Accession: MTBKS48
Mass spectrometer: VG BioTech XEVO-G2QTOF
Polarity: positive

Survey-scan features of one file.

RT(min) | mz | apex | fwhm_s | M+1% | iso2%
11.00 | 167.107 | 2.5e3 | 2 | 13 | -
11.00 | 597.396 | 1.6e3 | 2 | - | -
11.00 | 587.412 | 1.4e3 | 2 | 44 | 14
11.00 | 465.379 | 1.3e3 | 3 | - | -
11.00 | 503.336 | 2.8e3 | 3 | - | -
11.00 | 645.417 | 2.3e3 | 2 | - | -
11.00 | 466.410 | 3.0e3 | 8 | - | -
11.00 | 459.309 | 2.6e3 | 4 | - | -
11.00 | 233.154 | 1.2e3 | 1 | - | -
11.01 | 421.353 | 1.9e3 | 4 | - | -
11.01 | 415.283 | 1.6e3 | 4 | 20 | 32
11.01 | 167.086 | 1.6e3 | 2 | - | -
11.01 | 422.384 | 1.9e3 | 4 | - | -
11.01 | 231.102 | 3.6e3 | 2 | - | -
11.01 | 467.414 | 1.1e3 | 4 | - | -
11.02 | 144.982 | 1.0e3 | 15 | - | -
11.02 | 287.165 | 4.3e3 | 4 | - | -
11.03 | 378.264 | 2.7e3 | 3 | - | -
11.03 | 231.139 | 2.5e3 | 2 | 19 | -
11.04 | 305.175 | 1.0e3 | 1 | - | -
11.04 | 185.097 | 7.1e3 | 3 | 19 | -
11.04 | 259.170 | 1.9e4 | 3 | - | -
11.04 | 129.070 | 3.8e3 | 2 | - | -
11.04 | 406.296 | 1.8e4 | 5 | 29 | -
11.04 | 361.238 | 2.6e4 | 3 | 28 | 5
11.05 | 399.194 | 3.5e4 | 3 | 24 | 14
11.05 | 260.174 | 4.0e3 | 3 | - | -
11.05 | 383.220 | 2.5e3 | 3 | 19 | -
11.05 | 381.243 | 1.3e3 | 3 | - | -
11.05 | 616.409 | 1.9e3 | 3 | - | -
11.06 | 547.364 | 1.4e3 | 3 | - | -
11.06 | 422.377 | 1.0e3 | 1 | - | -
11.06 | 421.351 | 1.0e3 | 1 | - | -
11.08 | 422.384 | 1.9e3 | 2 | - | -
11.08 | 338.342 | 1.4e3 | 3 | - | -
11.08 | 188.958 | 1.0e3 | 5 | - | -
11.09 | 616.409 | 1.3e3 | 5 | - | -
11.09 | 383.222 | 1.0e3 | 1 | - | -
11.11 | 337.217 | 2.9e3 | 2 | 24 | 6
11.11 | 263.143 | 1.6e3 | 2 | 16 | -
11.11 | 799.442 | 1.2e3 | 2 | 49 | -
11.12 | 235.149 | 2.5e3 | 2 | 27 | -
11.12 | 375.172 | 2.5e3 | 2 | 35 | 10
11.12 | 279.095 | 1.3e3 | 3 | - | -
11.13 | 256.264 | 7.9e3 | 2 | 23 | -
11.13 | 190.958 | 9.6e2 | 7 | - | -
11.13 | 600.413 | 1.3e3 | 2 | 28 | -
11.15 | 621.271 | 2.9e4 | 2 | 44 | 11
11.15 | 205.101 | 1.5e3 | 3 | - | -
11.15 | 660.230 | 1.7e3 | 2 | - | -
11.15 | 615.418 | 1.0e3 | 1 | - | -
11.15 | 801.452 | 1.0e3 | 2 | 51 | -
11.16 | 659.227 | 3.5e3 | 2 | - | -
11.16 | 620.264 | 5.3e3 | 3 | - | -
11.16 | 270.280 | 1.9e3 | 2 | 19 | -
11.17 | 279.092 | 1.2e3 | 3 | - | -
11.18 | 282.280 | 2.8e4 | 2 | 23 | 3
11.18 | 265.253 | 3.2e3 | 2 | 22 | -
11.18 | 247.243 | 1.7e3 | 2 | 26 | -
11.18 | 279.096 | 1.0e3 | 2 | - | -
11.19 | 401.192 | 1.1e3 | 5 | - | -
11.20 | 362.239 | 1.1e3 | 1 | - | -
11.20 | 279.094 | 1.1e3 | 3 | - | -
11.22 | 407.300 | 1.5e3 | 2 | - | -
11.22 | 616.409 | 1.1e3 | 4 | - | -
11.22 | 599.411 | 6.9e3 | 4 | 50 | 11
11.23 | 592.269 | 2.7e3 | 2 | - | -
11.23 | 381.244 | 1.4e3 | 4 | 27 | -
11.23 | 661.411 | 1.2e3 | 3 | - | -
11.23 | 593.277 | 1.3e4 | 2 | 44 | -
11.23 | 631.232 | 1.8e3 | 1 | 31 | 19
11.25 | 279.094 | 1.3e3 | 8 | - | -
11.27 | 271.275 | 1.3e3 | 1 | - | -
11.28 | 600.423 | 1.4e3 | 1 | - | -
11.30 | 662.418 | 1.4e3 | 1 | - | -
11.30 | 451.286 | 1.4e3 | 2 | - | -
11.30 | 600.415 | 4.6e3 | 2 | 23 | -
11.30 | 181.123 | 1.4e3 | 2 | 13 | -
11.31 | 599.411 | 1.0e4 | 2 | - | -
11.31 | 480.283 | 1.3e3 | 1 | 19 | -
11.31 | 661.411 | 3.6e3 | 2 | - | -
11.31 | 662.426 | 1.1e3 | 1 | 31 | -
11.31 | 615.407 | 2.0e3 | 2 | - | -
11.31 | 381.243 | 1.7e3 | 3 | - | -
11.31 | 479.281 | 3.2e3 | 2 | - | -
11.31 | 662.413 | 1.6e3 | 1 | - | -
11.31 | 299.201 | 1.2e3 | 3 | - | -
11.32 | 517.350 | 1.0e3 | 2 | 24 | -
11.33 | 473.326 | 1.2e3 | 2 | - | -
11.34 | 429.297 | 1.2e3 | 2 | - | -
11.34 | 436.400 | 1.2e3 | 2 | - | -
11.34 | 480.426 | 9.9e2 | 3 | - | -
11.35 | 338.342 | 1.4e3 | 3 | - | -
11.36 | 600.419 | 1.1e3 | 2 | - | -
11.36 | 361.238 | 1.1e3 | 8 | - | -
11.36 | 400.198 | 9.9e2 | 2 | - | -
11.39 | 279.095 | 1.1e3 | 1 | - | -
11.40 | 479.280 | 2.5e3 | 2 | - | -
11.40 | 601.418 | 1.2e3 | 2 | 20 | 4
11.40 | 181.122 | 9.9e2 | 2 | - | -
11.40 | 661.412 | 2.8e3 | 2 | 48 | -
11.40 | 615.406 | 1.9e3 | 4 | 47 | 25
11.40 | 599.411 | 8.8e3 | 3 | 49 | -
11.41 | 381.243 | 1.9e3 | 4 | - | -
11.41 | 279.094 | 1.3e3 | 5 | - | -
11.46 | 567.421 | 1.7e3 | 2 | 51 | 9
11.48 | 1215.588 | 1.4e3 | 1 | - | -
11.49 | 655.274 | 2.0e3 | 2 | 46 | 18
11.49 | 622.279 | 1.4e3 | 2 | - | -
11.49 | 1213.576 | 4.5e3 | 2 | 80 | -
11.49 | 607.292 | 9.0e4 | 2 | 41 | 11
11.49 | 646.252 | 4.6e3 | 3 | - | -
11.49 | 1251.530 | 3.1e3 | 2 | 84 | 45
11.49 | 639.279 | 1.4e3 | 2 | 42 | -
11.49 | 623.282 | 1.2e3 | 1 | - | -
11.49 | 651.280 | 1.0e3 | 1 | 30 | -
11.50 | 647.251 | 1.9e3 | 3 | - | -
11.50 | 645.248 | 1.0e4 | 3 | - | -
11.50 | 606.284 | 5.8e3 | 4 | - | -
11.50 | 610.303 | 1.3e3 | 1 | - | -
11.51 | 610.287 | 1.0e3 | 1 | - | -
11.52 | 310.311 | 6.1e3 | 2 | 25 | 3
11.53 | 284.295 | 1.7e3 | 2 | 27 | -
11.55 | 279.093 | 1.1e3 | 1 | - | -
11.56 | 279.093 | 1.1e3 | 2 | - | -
11.57 | 399.193 | 3.9e3 | 12 | - | -
11.58 | 400.197 | 1.1e3 | 2 | - | -
11.63 | 391.285 | 1.2e3 | 2 | 34 | 14
11.63 | 429.240 | 2.2e3 | 2 | 21 | -
11.64 | 279.094 | 1.2e3 | 10 | - | -
11.66 | 149.931 | 9.6e2 | 2 | - | -
11.66 | 897.589 | 1.1e3 | 3 | 64 | -
11.68 | 853.566 | 1.3e3 | 2 | 56 | 19
11.68 | 853.558 | 9.6e2 | 1 | 78 | 26
11.70 | 809.539 | 1.0e3 | 1 | 47 | -
11.73 | 760.418 | 1.2e3 | 1 | - | -
11.73 | 585.452 | 7.4e3 | 3 | 43 | -
11.73 | 764.531 | 6.2e3 | 3 | 54 | -
11.73 | 834.573 | 9.5e2 | 2 | 54 | 21
11.73 | 785.460 | 1.5e4 | 4 | 50 | 21
11.73 | 793.564 | 2.7e3 | 2 | 23 | -
11.73 | 759.409 | 2.7e3 | 4 | 53 | -
11.74 | 792.562 | 4.9e3 | 3 | - | -
11.74 | 719.376 | 1.8e3 | 4 | 60 | -
11.74 | 766.527 | 1.6e3 | 3 | - | -
11.74 | 834.583 | 1.2e3 | 1 | 30 | -
11.74 | 788.467 | 1.1e3 | 4 | - | -
11.75 | 679.346 | 1.6e3 | 4 | 43 | 16
11.76 | 279.091 | 9.8e2 | 1 | - | -
11.80 | 399.193 | 2.5e3 | 18 | - | -
11.80 | 279.094 | 1.2e3 | 6 | - | -
11.88 | 361.237 | 1.1e3 | 12 | - | -
11.88 | 279.092 | 1.4e3 | 1 | - | -
11.94 | 279.091 | 1.2e3 | 1 | 25 | -
11.96 | 321.315 | 2.9e3 | 3 | 33 | -
11.97 | 338.341 | 3.4e4 | 3 | 28 | 4
11.97 | 279.094 | 1.3e3 | 6 | 19 | -
12.00 | 279.094 | 1.3e3 | 7 | - | -
12.03 | 787.476 | 1.0e3 | 2 | 62 | -
12.03 | 147.931 | 1.1e3 | 13 | - | -
12.04 | 188.958 | 1.0e3 | 17 | - | -
12.05 | 190.957 | 1.1e3 | 18 | - | -
12.05 | 787.450 | 9.5e2 | 2 | - | -
12.05 | 792.561 | 1.1e3 | 1 | - | -
12.05 | 813.491 | 3.2e3 | 3 | - | -
12.06 | 613.483 | 1.2e3 | 3 | 35 | 16
12.06 | 814.495 | 1.9e3 | 2 | - | -
12.06 | 399.198 | 1.4e3 | 1 | - | -
12.06 | 792.570 | 1.1e3 | 0 | 52 | -
12.08 | 610.183 | 1.2e3 | 4 | - | -
12.08 | 361.237 | 1.1e3 | 7 | - | -
12.21 | 361.238 | 1.3e3 | 6 | 28 | -
12.30 | 188.958 | 1.2e3 | 10 | - | -
12.31 | 279.094 | 1.5e3 | 22 | - | -
12.31 | 361.237 | 1.0e3 | 5 | - | -
12.38 | 361.238 | 1.3e3 | 5 | - | -
12.40 | 361.244 | 1.0e3 | 1 | - | -
12.50 | 190.957 | 9.7e2 | 20 | - | -
12.51 | 399.192 | 1.8e3 | 2 | - | -
12.52 | 279.091 | 9.9e2 | 1 | - | -
12.52 | 361.236 | 1.2e3 | 2 | - | -
12.56 | 406.288 | 1.1e3 | 1 | - | -
12.56 | 102.128 | 2.1e3 | 3 | - | -
12.57 | 144.982 | 8.8e3 | 4 | 6 | 54
12.57 | 232.014 | 1.3e3 | 3 | - | -
12.57 | 103.956 | 1.0e3 | 3 | - | -
12.57 | 234.015 | 1.0e3 | 2 | - | -
12.62 | 279.093 | 1.2e3 | 2 | - | -
12.68 | 406.293 | 2.6e3 | 10 | - | -
12.70 | 279.092 | 1.2e3 | 5 | - | -
12.72 | 553.384 | 1.3e3 | 2 | - | -
12.73 | 190.957 | 1.1e3 | 3 | - | -
12.74 | 399.193 | 5.2e3 | 4 | - | -
12.75 | 103.956 | 1.0e3 | 3 | - | -
12.75 | 400.195 | 1.5e3 | 4 | - | -
12.75 | 188.957 | 1.1e3 | 3 | - | -
12.76 | 284.911 | 2.7e3 | 1 | - | -
12.76 | 243.884 | 1.5e3 | 1 | - | -
12.76 | 975.540 | 1.7e3 | 1 | 68 | 22
12.76 | 100.958 | 1.1e3 | 1 | - | -
